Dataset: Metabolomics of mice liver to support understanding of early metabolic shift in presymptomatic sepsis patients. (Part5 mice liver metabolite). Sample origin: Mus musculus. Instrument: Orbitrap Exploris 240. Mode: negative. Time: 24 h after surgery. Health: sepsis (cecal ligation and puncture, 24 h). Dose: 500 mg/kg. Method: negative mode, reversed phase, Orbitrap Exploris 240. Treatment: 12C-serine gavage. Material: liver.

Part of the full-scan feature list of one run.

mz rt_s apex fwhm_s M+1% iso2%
610.810 785 5.7e4 29 - -
489.826 785 4.5e4 159 - -
518.831 786 4.4e4 50 - -
171.947 786 3.9e4 11 - -
582.881 788 3.9e4 13 - -
462.878 788 6.7e4 12 - -
101.981 789 3.8e4 35 - -
451.808 789 3.8e4 5 - -
256.867 790 4.4e4 20 - -
223.901 790 1.1e5 13 - -
224.909 791 4.6e4 43 - -
174.926 792 4.6e4 37 - -
308.864 792 4.7e4 36 - -
611.717 792 3.8e4 12 - -
178.904 794 4.1e4 36 - -
274.960 795 4.2e4 126 - -
539.826 796 4.4e4 22 - -
594.838 796 4.4e4 14 - -
342.854 796 3.9e4 34 - -
321.872 796 3.9e4 18 - -
264.889 798 4.4e4 14 - -
346.864 798 4.2e4 22 - -
149.004 799 4.4e4 65 - -
266.897 799 3.8e4 30 - -
778.711 800 3.8e4 10 - -
168.836 801 4.0e4 20 - -
515.823 801 4.6e4 11 - -
464.802 801 3.8e4 10 - -
102.934 802 7.9e4 9 - -
294.880 802 4.6e4 93 - -
519.778 803 4.4e4 56 - -
223.901 803 1.1e5 8 - -
176.949 803 4.0e4 18 - -
104.929 805 5.6e4 36 - -
349.903 805 4.1e4 83 - -
372.901 805 4.5e4 120 - -
212.921 806 5.1e4 11 - -
127.942 806 4.6e4 41 - -
452.923 806 4.2e4 46 - -
223.901 807 1.0e5 8 - -
158.939 807 4.6e4 36 - -
535.807 807 4.0e4 8 - -
146.884 807 4.0e4 27 - -
102.934 808 6.5e4 7 - -
550.799 808 3.9e4 18 - -
464.803 809 4.4e4 20 - -
793.691 811 4.3e4 4 - -
219.951 812 1.2e5 16 - -
297.925 812 4.2e4 45 - -
462.878 813 8.1e4 32 - -
260.917 813 4.9e4 80 - -
320.834 813 4.3e4 42 - -
209.919 814 4.1e4 9 - -
223.901 815 1.2e5 5 - -
478.777 815 5.2e4 36 - -
582.881 815 4.2e4 7 - -
365.884 815 3.9e4 45 - -
83.931 817 4.9e4 14 - -
198.932 817 3.9e4 62 - -
598.855 818 4.0e4 12 - -
667.704 819 3.8e4 15 - -
527.808 819 4.0e4 6 - -
346.864 820 4.5e4 15 - -
474.781 821 4.4e4 11 - -
308.864 821 4.0e4 11 - -
102.934 822 9.5e4 5 - -
257.919 822 4.0e4 11 - -
266.896 823 3.8e4 13 - -
619.766 823 4.1e4 6 - -
203.074 823 4.0e4 10 - -
159.887 824 3.8e4 14 - -
218.952 825 3.9e4 16 - -
527.808 827 6.7e4 8 - -
390.872 827 5.1e4 14 - -
597.790 827 4.3e4 7 - -
324.908 828 4.3e4 5 - -
289.895 828 4.1e4 51 - -
515.823 829 1.1e5 6 26 -
660.709 829 7.7e4 5 - -
500.784 829 6.2e4 7 - -
262.858 829 4.6e4 63 - -
350.858 829 4.6e4 14 - -
583.810 829 4.6e4 7 - -
793.691 829 4.4e4 38 - -
657.717 829 4.1e4 10 - -
455.803 829 4.1e4 6 - -
517.779 829 4.1e4 18 - -
124.891 829 3.8e4 42 - -
223.901 830 1.2e5 20 - -
223.951 831 4.5e4 47 - -
147.935 832 4.0e4 36 - -
346.864 833 4.7e4 15 - -
544.818 834 4.0e4 34 - -
191.843 835 3.8e4 17 - -
348.839 836 4.1e4 24 - -
672.780 836 3.8e4 30 - -
550.799 837 3.8e4 31 - -
223.901 838 1.2e5 8 - -
518.832 839 4.3e4 57 - -
619.766 839 4.1e4 14 - -
102.934 840 7.5e4 7 - -
162.934 840 4.2e4 3 - -
738.767 841 4.6e4 32 - -
155.897 842 5.0e4 236 - -
302.874 842 3.9e4 57 - -
154.974 844 4.1e4 41 - -
102.933 844 7.1e4 5 - -
454.135 844 4.0e4 11 - -
193.839 845 4.6e4 58 - -
171.947 846 4.2e4 15 - -
200.859 846 2.3e5 3 - -
527.808 846 1.1e5 4 - -
127.942 846 6.7e4 4 - -
500.785 846 6.7e4 2 - -
165.844 846 4.9e4 29 - -
131.944 846 4.7e4 9 - -
271.874 846 4.0e4 63 - -
104.929 847 4.1e4 24 - -
673.742 848 4.7e4 69 - -
309.857 848 4.3e4 86 - -
136.984 848 6.0e4 130 - -
250.884 849 4.1e4 45 - -
582.881 849 3.9e4 22 - -
102.933 850 1.0e5 9 - -
451.808 850 4.4e4 67 - -
390.872 850 4.1e4 15 - -
278.890 850 4.6e4 38 - -
266.896 850 4.1e4 30 - -
519.778 852 4.6e4 43 - -
132.923 853 2.7e5 3 - -
455.802 853 2.2e5 2 - -
660.710 853 2.2e5 2 - -
338.874 853 1.9e5 3 - -
469.781 853 1.9e5 2 - -
158.939 853 1.4e5 3 - -
498.785 853 1.3e5 4 - -
183.856 853 1.2e5 3 - -
202.929 853 1.0e5 5 - -
114.949 853 9.3e4 3 - -
597.790 853 8.8e4 3 - -
201.866 853 6.6e4 3 - -
561.865 853 5.2e4 20 - -
259.872 853 5.0e4 7 - -
665.776 853 4.6e4 5 - -
142.929 853 4.3e4 8 - -
678.795 853 4.2e4 6 - -
123.902 854 2.6e5 199 - -
657.717 854 4.1e4 5 - -
251.915 854 4.0e4 15 - -
526.809 854 3.9e4 6 - -
219.951 854 1.4e5 70 - -
305.870 854 4.7e4 55 - -
464.802 854 4.2e4 11 - -
610.810 855 4.7e4 31 - -
223.902 856 1.4e5 20 - -
83.931 856 7.2e4 22 - -
162.934 856 5.1e4 15 - -
89.941 856 4.7e4 17 - -
157.863 856 3.9e4 18 - -
598.854 857 4.8e4 41 - -
346.864 857 4.0e4 18 - -
264.889 857 3.9e4 25 - -
544.818 857 4.0e4 37 - -
231.871 858 4.1e4 42 - -
573.789 859 5.7e4 30 - -
192.890 859 3.9e4 22 - -
257.919 862 4.5e4 13 - -
191.932 863 5.7e4 37 - -
302.874 863 4.1e4 23 - -
633.167 863 7.1e4 11 - -
223.951 863 4.2e4 55 - -
604.792 864 4.7e4 17 - -
478.777 864 4.4e4 31 - -
172.894 864 4.1e4 20 - -
445.239 865 6.8e4 12 - -
575.125 865 6.6e4 13 - -
304.915 865 5.5e4 9 - -
123.911 865 4.0e4 8 - -
195.855 865 3.9e4 7 - -
507.876 865 5.3e4 9 - -
410.198 865 4.6e4 7 - -
402.164 866 1.4e5 8 - -
450.184 866 1.3e5 12 25 38
473.191 866 7.3e4 13 - -
712.458 866 7.1e4 7 - -
358.841 866 4.4e4 11 - -
198.932 866 4.2e4 43 - -
404.161 866 4.2e4 8 - -
191.946 866 4.1e4 9 - -
425.170 867 2.1e5 9 36 -
460.213 867 1.7e5 12 - -
383.190 867 1.5e5 9 - -
223.902 867 1.4e5 14 - -
487.170 867 8.3e4 11 - -
446.103 867 8.0e4 12 - -
470.198 867 7.8e4 11 - -
444.106 867 6.5e4 13 - -
442.152 867 4.5e4 6 - -
340.203 867 4.1e4 13 - -
397.138 867 3.9e4 9 - -
464.164 867 2.3e5 11 22 38
454.135 867 1.3e5 14 35 90
440.156 867 6.9e4 15 - -
104.929 867 4.5e4 20 - -
501.155 867 3.9e4 10 - -
503.155 868 5.5e4 17 - -
365.884 869 4.2e4 13 - -
99.926 870 2.4e5 3 - -
158.939 870 2.2e5 4 - -
350.858 870 2.0e5 3 - -
498.785 870 1.7e5 3 - -
183.856 870 1.6e5 3 - -
102.932 870 1.6e5 4 - -
262.858 870 1.3e5 4 - -
175.962 870 1.1e5 8 - -
597.790 870 1.0e5 3 - -
241.914 870 9.5e4 7 - -
202.929 870 8.9e4 2 - -
142.929 870 7.9e4 5 - -
201.867 870 7.8e4 6 - -
678.796 870 6.9e4 12 - -
174.926 870 5.9e4 45 - -
259.872 870 5.8e4 11 - -
235.827 870 5.3e4 7 - -
176.949 870 4.8e4 72 - -
526.810 870 4.6e4 9 - -
673.742 870 4.4e4 14 - -
654.722 870 4.1e4 7 - -
186.934 870 4.0e4 16 - -
519.778 870 3.9e4 4 - -
189.940 870 3.9e4 12 - -
390.873 871 4.2e4 23 - -
172.894 873 4.2e4 25 - -
372.901 873 4.0e4 15 - -
102.934 874 8.5e4 26 - -
507.876 874 4.5e4 7 - -
598.854 874 4.3e4 25 - -
200.859 877 1.2e5 3 - -
171.947 877 6.1e4 26 - -
86.947 877 5.2e4 7 - -
292.883 877 4.9e4 17 - -
385.163 877 4.4e4 7 - -
142.929 877 4.1e4 4 - -
165.894 877 3.8e4 7 - -
223.902 878 1.2e5 5 - -
166.994 879 4.4e4 32 - -
390.872 880 4.4e4 9 - -
318.798 880 3.9e4 5 - -
237.959 881 3.9e4 7 - -
223.901 882 1.0e5 4 - -
617.767 882 4.2e4 5 - -
305.870 886 4.0e4 17 - -
327.906 889 3.8e4 6 - -
384.874 892 5.1e4 9 - -
216.870 892 4.2e4 15 - -
624.754 892 4.1e4 9 - -
318.798 894 4.1e4 10 - -
325.907 894 4.6e4 11 - -
390.873 896 4.2e4 7 - -
312.837 896 5.2e4 6 - -
561.865 896 3.9e4 20 - -
